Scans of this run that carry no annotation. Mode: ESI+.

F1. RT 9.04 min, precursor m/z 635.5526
[
117.091(416)
157.099(364)
173.151(935)
203.157(351)
241.218(442)
252.186(325)
283.265(792)
285.270(351)
291.214(403)
299.243(403)
310.193(325)
363.280(338)
365.147(312)
385.808(390)
415.343(312)
503.364(312)
510.006(325)
535.885(312)
599.428(312)
625.185(351)
626.972(1000)
627.480(948)
629.455(429)
632.477(442)
632.519(338)
632.578(520)
633.459(741)
633.572(610)
]

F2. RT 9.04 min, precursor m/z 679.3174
[
283.263(60)
307.106(42)
327.078(53)
337.104(568)
338.108(166)
365.135(1000)
366.138(195)
383.141(224)
384.146(128)
421.370(45)
439.202(246)
440.210(81)
495.268(83)
607.389(50)
663.451(435)
664.454(160)
675.518(50)
676.591(53)
677.505(53)
]

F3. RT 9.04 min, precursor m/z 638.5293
[
117.094(152)
173.153(321)
185.135(110)
212.174(139)
231.195(165)
245.151(110)
269.715(114)
270.221(110)
270.721(127)
295.190(139)
301.176(110)
313.282(131)
383.219(127)
451.151(114)
605.952(110)
620.541(131)
621.418(160)
626.974(443)
627.475(122)
627.984(160)
628.471(144)
629.453(245)
629.956(186)
635.491(987)
635.993(1000)
636.488(684)
636.570(114)
636.997(190)
]

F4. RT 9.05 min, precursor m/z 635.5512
[
107.091(148)
117.092(602)
133.081(143)
173.152(362)
211.098(245)
231.193(270)
233.172(454)
269.713(143)
283.262(250)
313.276(143)
379.968(148)
447.307(148)
467.324(194)
468.301(163)
505.338(168)
616.545(184)
626.974(1000)
627.479(877)
627.976(245)
629.446(357)
630.333(158)
630.454(199)
632.471(214)
632.532(163)
632.564(194)
633.415(296)
633.477(408)
633.534(189)
]

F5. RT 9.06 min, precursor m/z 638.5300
[
115.111(140)
117.088(71)
173.151(81)
175.133(86)
214.153(68)
231.197(58)
233.174(43)
269.720(43)
298.739(72)
330.736(57)
427.302(49)
429.278(50)
621.409(46)
626.977(175)
627.480(282)
627.975(107)
629.375(42)
629.447(47)
629.959(47)
635.347(42)
635.489(1000)
635.989(730)
636.491(386)
636.989(125)
]

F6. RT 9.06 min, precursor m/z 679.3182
[
283.261(60)
327.079(84)
337.105(504)
338.110(69)
365.137(1000)
366.138(225)
367.141(68)
383.144(85)
384.140(48)
439.201(122)
440.203(53)
495.268(53)
563.367(45)
663.454(180)
664.456(183)
]

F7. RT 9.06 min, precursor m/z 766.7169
[
115.078(197)
140.113(155)
143.089(176)
173.155(317)
176.135(169)
219.161(148)
244.190(211)
255.232(1000)
256.239(232)
262.147(155)
270.218(155)
277.085(162)
283.263(324)
291.700(176)
298.738(162)
319.227(176)
337.103(162)
343.222(155)
349.268(155)
489.287(162)
613.335(176)
641.971(155)
682.553(218)
761.017(169)
763.569(239)
764.433(176)
764.499(253)
764.570(204)
]

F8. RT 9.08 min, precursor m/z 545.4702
[
105.071(571)
109.098(657)
111.118(657)
119.082(571)
123.121(629)
129.055(571)
144.093(486)
159.119(543)
181.897(571)
203.140(629)
253.223(629)
261.144(600)
269.251(571)
271.268(685)
281.245(657)
291.205(629)
295.277(685)
315.253(571)
337.103(1000)
374.119(543)
408.354(571)
491.436(571)
513.325(571)
526.413(885)
527.477(600)
528.487(571)
542.445(514)
543.395(514)
]

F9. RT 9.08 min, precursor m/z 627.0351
[
115.110(161)
117.091(202)
173.153(1000)
231.195(596)
233.177(202)
240.728(150)
269.719(254)
272.194(254)
289.149(140)
298.738(218)
299.240(233)
309.230(161)
327.761(311)
337.102(176)
347.286(176)
356.789(150)
405.352(145)
423.363(337)
423.830(150)
538.429(145)
589.470(223)
617.790(140)
623.515(150)
624.476(197)
624.538(311)
625.121(559)
625.457(218)
]

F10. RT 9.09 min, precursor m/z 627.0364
[
115.078(125)
115.114(162)
117.092(263)
173.153(1000)
175.130(138)
214.152(215)
231.196(310)
233.177(246)
241.213(128)
243.176(276)
251.181(145)
269.720(172)
272.195(135)
281.251(175)
290.246(128)
298.740(209)
301.724(148)
327.764(205)
337.101(131)
347.285(199)
356.781(158)
423.361(273)
624.461(168)
624.549(225)
624.794(296)
625.127(125)
625.462(172)
625.535(195)
]

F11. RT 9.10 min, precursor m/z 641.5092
[
173.153(73)
272.191(47)
629.953(166)
630.455(82)
637.966(1000)
638.470(869)
638.969(463)
639.470(255)
639.975(128)
]

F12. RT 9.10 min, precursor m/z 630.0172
[
115.113(200)
117.088(236)
133.085(82)
173.153(333)
174.159(118)
214.152(144)
231.194(292)
233.175(82)
243.173(77)
269.720(138)
270.223(161)
281.245(92)
283.263(115)
291.220(118)
298.742(105)
299.245(115)
301.212(182)
311.213(82)
405.305(92)
411.361(192)
569.429(77)
601.438(90)
626.553(115)
626.979(308)
627.477(1000)
627.975(254)
628.485(138)
628.496(131)
]

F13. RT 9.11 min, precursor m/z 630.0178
[
115.113(309)
117.090(147)
173.153(471)
174.159(185)
175.131(142)
214.155(137)
231.196(167)
233.176(271)
234.177(106)
269.722(147)
270.222(175)
272.197(192)
272.696(101)
289.236(132)
298.738(258)
301.215(109)
328.259(225)
345.201(101)
369.259(101)
411.359(592)
412.362(99)
472.864(129)
482.363(144)
540.410(122)
626.971(446)
627.476(1000)
627.980(630)
628.479(357)
]

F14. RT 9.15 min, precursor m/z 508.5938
[
109.063(718)
175.143(769)
179.107(487)
200.074(487)
223.162(538)
225.219(487)
231.163(590)
233.178(487)
236.239(590)
250.257(564)
256.263(974)
257.311(615)
271.127(590)
271.897(590)
284.293(794)
285.300(769)
286.289(871)
306.290(564)
316.284(487)
337.108(1000)
368.662(538)
438.890(512)
443.199(487)
445.794(564)
467.394(487)
476.568(538)
490.462(564)
491.460(743)
]

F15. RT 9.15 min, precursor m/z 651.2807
[
337.103(1000)
338.106(221)
339.110(78)
648.428(58)
648.498(47)
648.930(41)
649.496(122)
]

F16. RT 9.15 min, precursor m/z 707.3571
[
117.088(50)
149.097(52)
149.143(43)
171.137(67)
175.126(45)
207.110(47)
217.122(43)
225.106(45)
243.094(85)
269.247(65)
271.189(54)
278.935(47)
283.263(58)
309.277(61)
311.301(61)
337.276(45)
365.135(1000)
366.136(171)
367.141(104)
383.137(63)
486.783(54)
495.254(52)
495.366(43)
535.434(50)
703.482(47)
703.625(54)
704.444(49)
704.595(61)
]

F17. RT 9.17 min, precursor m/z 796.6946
[
101.057(68)
115.052(104)
133.097(68)
142.099(75)
173.163(68)
175.131(78)
197.146(85)
201.150(68)
227.202(1000)
228.204(244)
229.211(75)
233.174(107)
239.234(72)
248.123(68)
271.212(85)
273.187(81)
291.717(81)
357.226(81)
367.933(72)
405.858(91)
485.371(98)
558.351(72)
599.731(81)
603.452(78)
640.445(78)
775.893(72)
792.661(75)
794.586(176)
]

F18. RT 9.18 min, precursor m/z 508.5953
[
120.090(139)
138.868(177)
146.169(152)
149.097(158)
163.075(158)
165.091(209)
186.190(152)
202.099(139)
207.102(1000)
208.105(171)
209.114(146)
256.265(544)
269.247(297)
272.248(139)
284.298(190)
285.317(165)
320.136(183)
337.103(361)
338.118(247)
399.363(139)
420.362(152)
422.321(146)
427.333(259)
486.340(171)
499.353(158)
505.382(190)
506.373(152)
506.435(158)
]

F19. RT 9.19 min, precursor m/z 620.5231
[
115.113(264)
159.138(297)
173.154(352)
187.145(264)
195.091(286)
231.194(704)
233.174(407)
255.246(264)
269.254(495)
269.728(506)
291.213(407)
309.280(407)
327.781(264)
328.269(363)
330.255(264)
337.111(363)
361.940(264)
418.289(275)
429.279(264)
479.376(308)
495.313(275)
591.415(264)
604.523(484)
617.441(1000)
617.805(374)
618.436(714)
618.478(549)
618.545(527)
]

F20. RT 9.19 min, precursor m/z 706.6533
[
105.069(47)
163.076(48)
207.141(42)
269.249(76)
271.190(105)
272.195(60)
283.263(79)
309.276(102)
361.233(54)
365.135(1000)
366.139(293)
367.135(60)
704.637(41)
]

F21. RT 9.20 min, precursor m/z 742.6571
[
155.104(71)
191.242(76)
227.142(79)
243.173(87)
250.250(150)
257.136(79)
262.253(434)
263.256(172)
280.264(169)
309.281(90)
332.318(79)
338.252(85)
361.191(79)
381.349(71)
544.509(216)
544.564(90)
545.503(112)
546.513(98)
562.518(967)
563.518(342)
580.523(98)
724.570(1000)
725.573(402)
726.580(325)
727.577(134)
728.876(90)
739.543(82)
740.570(126)
]

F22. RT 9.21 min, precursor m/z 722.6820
[
117.096(94)
121.987(94)
199.174(98)
200.176(94)
227.200(131)
253.188(102)
255.230(1000)
256.234(205)
262.261(152)
281.251(94)
283.264(295)
284.264(148)
297.286(152)
301.159(98)
309.332(94)
342.253(98)
356.768(111)
365.135(94)
377.239(119)
381.112(188)
407.225(94)
407.295(98)
622.414(119)
641.467(102)
718.616(111)
719.537(111)
720.583(115)
720.634(193)
]

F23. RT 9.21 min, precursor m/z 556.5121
[
91.059(97)
95.045(93)
111.084(78)
123.145(97)
125.096(82)
127.148(78)
131.093(97)
135.075(82)
165.086(78)
168.114(82)
183.146(78)
191.106(86)
193.128(104)
209.116(131)
255.235(101)
257.245(78)
269.246(104)
313.265(82)
359.285(93)
510.568(86)
512.443(78)
521.418(1000)
522.421(463)
523.427(168)
538.244(82)
539.424(78)
554.429(131)
554.528(112)
]

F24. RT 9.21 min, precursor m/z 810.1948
[
109.104(291)
115.112(494)
117.090(570)
141.112(279)
157.119(291)
173.153(722)
181.128(291)
185.132(316)
217.176(279)
224.176(342)
231.195(519)
233.153(291)
234.123(342)
283.261(760)
284.254(304)
317.212(456)
349.262(291)
365.138(1000)
373.200(304)
376.152(304)
395.206(316)
421.239(304)
801.591(430)
806.689(316)
806.795(405)
807.593(494)
808.602(405)
808.672(899)
]

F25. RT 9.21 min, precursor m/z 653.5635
[
105.076(54)
123.046(44)
175.134(40)
183.106(52)
191.184(52)
192.109(42)
241.852(59)
262.254(42)
272.268(52)
276.268(44)
283.261(106)
286.208(52)
309.292(58)
313.202(40)
321.251(45)
330.204(40)
337.105(1000)
338.108(363)
339.110(152)
347.279(58)
356.198(42)
371.244(161)
372.248(45)
425.387(42)
586.512(40)
600.341(40)
651.524(154)
]

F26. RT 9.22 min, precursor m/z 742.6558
[
107.087(81)
145.103(81)
175.131(139)
186.121(81)
195.147(81)
250.256(84)
262.253(635)
263.254(249)
272.205(93)
283.266(84)
291.212(107)
337.097(84)
342.198(87)
411.371(93)
487.317(110)
532.510(136)
544.508(319)
545.509(194)
562.517(623)
563.526(252)
564.523(119)
705.554(93)
724.569(1000)
725.576(646)
726.578(258)
739.073(96)
739.539(104)
740.566(130)
]

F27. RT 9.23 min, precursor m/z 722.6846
[
77.928(126)
91.055(142)
97.081(137)
127.099(132)
142.078(126)
163.117(132)
173.151(163)
174.937(137)
183.103(126)
199.168(232)
227.203(358)
233.176(158)
234.141(126)
255.231(1000)
256.231(574)
257.240(126)
265.156(126)
269.244(184)
283.258(274)
309.276(200)
353.310(142)
381.107(237)
719.197(132)
719.490(163)
719.995(142)
720.532(142)
720.620(237)
721.038(195)
]

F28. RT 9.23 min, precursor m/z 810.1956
[
115.109(314)
116.080(194)
117.089(435)
119.084(194)
157.134(194)
158.130(218)
159.117(194)
173.154(589)
175.130(298)
231.193(202)
247.175(202)
255.229(347)
257.187(210)
283.261(960)
284.265(540)
291.249(194)
309.274(202)
342.916(226)
365.136(1000)
366.137(427)
499.402(194)
801.602(274)
807.456(202)
807.581(282)
807.663(258)
808.078(202)
808.549(210)
808.661(750)
]

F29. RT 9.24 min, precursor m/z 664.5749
[
117.092(314)
173.153(496)
175.137(307)
176.127(212)
243.181(204)
269.244(263)
271.186(321)
272.193(270)
325.155(299)
337.104(241)
353.077(248)
365.131(285)
395.352(226)
403.273(365)
579.468(219)
655.994(460)
656.506(650)
656.998(204)
658.464(226)
661.498(307)
661.837(285)
662.506(665)
662.549(1000)
662.951(197)
]

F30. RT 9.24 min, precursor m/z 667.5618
[
115.112(172)
117.091(71)
133.081(90)
173.150(122)
174.159(111)
175.132(88)
215.138(63)
233.187(59)
299.254(105)
301.224(55)
301.718(55)
316.242(55)
330.237(67)
537.507(57)
630.489(55)
633.497(57)
655.992(198)
656.497(71)
658.127(57)
658.382(57)
658.467(82)
659.996(57)
663.992(63)
664.510(1000)
665.010(523)
665.514(235)
665.565(126)
666.007(189)
]

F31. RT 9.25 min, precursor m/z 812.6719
[
115.111(56)
117.091(52)
173.152(139)
175.130(78)
231.200(61)
255.230(46)
283.258(52)
284.265(92)
365.135(280)
366.142(87)
722.550(40)
808.616(43)
809.619(512)
810.114(1000)
810.614(407)
811.110(176)
]

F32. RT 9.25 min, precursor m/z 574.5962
[
101.062(165)
165.193(88)
169.158(96)
185.154(104)
199.167(100)
202.175(88)
217.141(92)
227.199(285)
228.203(142)
255.229(496)
255.278(100)
256.236(173)
261.110(123)
269.247(208)
283.263(1000)
284.267(323)
287.225(92)
303.219(88)
313.263(100)
323.295(115)
324.303(146)
329.197(88)
337.106(138)
365.130(204)
369.354(104)
557.506(181)
558.521(200)
559.297(96)
]

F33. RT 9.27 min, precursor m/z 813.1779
[
115.111(137)
117.089(43)
159.141(43)
173.156(150)
231.197(75)
233.173(58)
234.177(52)
283.257(41)
289.238(46)
365.134(179)
366.138(43)
387.272(42)
487.310(42)
809.186(49)
809.615(372)
810.116(1000)
810.617(221)
811.107(151)
811.618(109)
]

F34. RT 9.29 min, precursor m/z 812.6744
[
115.112(173)
116.119(50)
117.092(149)
173.153(228)
175.135(46)
231.196(78)
232.206(68)
233.169(76)
234.171(63)
269.722(44)
283.265(79)
284.268(74)
289.239(95)
291.214(45)
292.213(52)
365.135(110)
369.257(57)
499.334(60)
543.383(49)
598.449(48)
795.541(48)
801.093(42)
807.289(42)
809.096(64)
809.614(748)
810.116(1000)
810.616(541)
811.114(277)
]

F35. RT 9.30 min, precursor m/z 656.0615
[
115.112(910)
117.088(325)
173.153(1000)
174.157(267)
175.133(790)
231.195(631)
232.202(267)
233.176(649)
241.196(350)
243.178(541)
250.250(267)
269.715(535)
283.262(758)
289.238(567)
291.215(267)
298.740(516)
301.216(299)
309.279(458)
327.762(561)
337.102(529)
338.108(968)
339.115(312)
356.786(287)
380.249(388)
401.228(847)
411.360(516)
539.442(267)
653.533(503)
]

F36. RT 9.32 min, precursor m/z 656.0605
[
115.112(353)
117.089(265)
173.155(1000)
174.157(218)
175.133(240)
214.152(164)
231.196(596)
233.176(426)
241.198(208)
269.717(498)
283.264(218)
289.238(306)
298.739(407)
299.740(139)
301.217(271)
309.272(196)
327.762(227)
328.264(227)
330.236(136)
337.107(221)
338.105(489)
340.116(186)
379.251(139)
385.799(164)
405.317(148)
652.518(170)
653.514(325)
654.516(230)
]

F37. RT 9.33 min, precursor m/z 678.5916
[
255.231(97)
283.264(81)
337.104(491)
338.108(81)
365.135(1000)
366.138(294)
674.976(48)
675.484(44)
676.477(42)
676.518(41)
676.605(41)
678.586(70)
]

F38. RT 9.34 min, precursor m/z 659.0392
[
115.111(246)
117.090(282)
173.154(761)
175.131(262)
214.152(331)
231.194(420)
232.195(131)
233.173(325)
269.716(223)
270.223(138)
272.198(259)
289.234(190)
298.742(374)
299.246(325)
299.749(171)
301.213(193)
309.277(121)
327.756(252)
347.276(190)
371.242(121)
385.802(236)
401.221(174)
405.316(200)
620.535(125)
655.994(1000)
656.496(938)
656.994(390)
657.505(239)
]

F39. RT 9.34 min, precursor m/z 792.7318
[
95.085(306)
97.071(282)
111.117(306)
115.107(282)
137.134(318)
161.132(271)
173.158(459)
175.134(353)
205.149(282)
231.196(282)
233.068(294)
233.167(341)
241.191(282)
253.219(494)
269.246(941)
281.244(1000)
282.245(424)
283.269(306)
305.188(294)
323.289(271)
461.330(306)
464.371(282)
506.335(282)
533.273(282)
683.140(318)
777.626(294)
789.563(353)
790.041(318)
]

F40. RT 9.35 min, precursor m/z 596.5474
[
111.080(93)
125.099(150)
134.069(62)
139.078(65)
140.815(78)
157.100(106)
167.106(83)
169.081(62)
183.101(93)
195.104(127)
196.120(67)
203.180(65)
211.063(70)
275.265(65)
277.181(282)
278.182(86)
279.195(75)
295.191(599)
296.193(155)
396.337(83)
409.311(67)
411.362(1000)
412.365(171)
457.316(67)
550.505(65)
562.490(80)
593.501(163)
594.511(109)
]

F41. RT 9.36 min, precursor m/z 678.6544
[
115.112(47)
173.152(66)
199.170(50)
227.200(86)
255.232(309)
256.235(48)
269.241(44)
283.263(138)
337.105(510)
338.107(127)
361.235(43)
365.136(1000)
366.141(263)
367.139(47)
675.475(44)
676.606(114)
]

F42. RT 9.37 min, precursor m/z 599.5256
[
107.047(42)
109.094(48)
125.092(53)
139.113(55)
195.100(62)
283.157(42)
295.188(121)
365.134(65)
411.361(1000)
412.366(268)
413.369(126)
554.502(47)
581.465(43)
596.416(48)
]

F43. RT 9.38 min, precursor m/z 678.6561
[
173.153(66)
199.166(70)
227.202(102)
231.189(53)
255.230(220)
256.238(72)
283.263(118)
337.105(428)
338.108(118)
365.135(1000)
366.136(262)
367.143(57)
675.498(47)
676.611(70)
]

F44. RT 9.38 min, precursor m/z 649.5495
[
173.154(42)
337.105(1000)
338.108(185)
646.544(98)
647.496(49)
649.545(66)
]

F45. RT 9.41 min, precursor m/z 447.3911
[
121.028(139)
141.163(293)
143.103(85)
149.022(1000)
150.028(147)
167.036(490)
168.035(166)
185.154(81)
192.936(73)
205.106(89)
223.108(85)
235.091(85)
282.132(89)
307.193(96)
311.160(81)
365.137(220)
393.228(85)
405.358(127)
433.201(54)
445.253(73)
]

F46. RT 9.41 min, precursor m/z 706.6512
[
117.092(58)
175.134(60)
225.174(48)
233.174(74)
261.107(73)
298.745(58)
309.277(53)
365.136(1000)
366.137(262)
367.154(64)
470.325(44)
690.555(102)
703.493(43)
703.546(45)
704.547(52)
]

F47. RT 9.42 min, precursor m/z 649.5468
[
255.231(42)
309.276(41)
337.104(1000)
338.107(208)
646.505(51)
]

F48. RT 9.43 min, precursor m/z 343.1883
[
105.034(339)
106.036(152)
107.963(64)
111.082(64)
162.078(79)
163.076(1000)
163.148(61)
164.081(228)
166.081(64)
167.100(56)
187.107(64)
220.157(79)
227.154(61)
241.182(61)
274.200(56)
291.198(79)
301.224(70)
311.227(58)
327.205(56)
341.147(70)
341.266(44)
341.404(64)
]

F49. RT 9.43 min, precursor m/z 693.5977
[
95.087(483)
125.132(287)
129.987(264)
173.151(264)
175.126(264)
175.147(276)
217.126(356)
243.100(299)
255.231(1000)
256.246(287)
269.708(299)
283.182(287)
283.259(264)
290.710(264)
291.215(299)
299.226(299)
310.286(276)
363.159(379)
485.328(310)
561.440(276)
561.476(437)
609.446(287)
685.006(609)
690.442(287)
690.615(333)
691.436(379)
691.504(782)
691.635(276)
]

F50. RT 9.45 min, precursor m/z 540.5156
[
105.070(46)
133.101(50)
141.111(44)
147.115(46)
167.105(42)
185.132(50)
191.170(52)
193.122(179)
193.160(44)
206.110(46)
211.132(1000)
212.134(124)
214.151(53)
221.137(46)
227.202(42)
229.148(48)
231.163(46)
239.176(50)
251.256(66)
268.964(42)
282.280(70)
492.472(55)
504.475(105)
522.488(166)
523.488(78)
524.481(42)
538.433(44)
538.531(79)
]

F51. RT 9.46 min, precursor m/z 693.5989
[
113.101(193)
115.111(620)
117.091(355)
133.090(175)
159.139(193)
173.152(897)
175.133(349)
255.231(1000)
256.225(181)
309.284(331)
327.762(199)
365.135(169)
381.106(422)
685.010(422)
685.514(392)
686.030(247)
687.494(223)
687.989(193)
690.502(355)
690.545(223)
690.617(181)
691.524(349)
691.562(247)
]

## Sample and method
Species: Homo sapiens
Mass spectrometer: maXis
Sample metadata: material: skin swab
Title: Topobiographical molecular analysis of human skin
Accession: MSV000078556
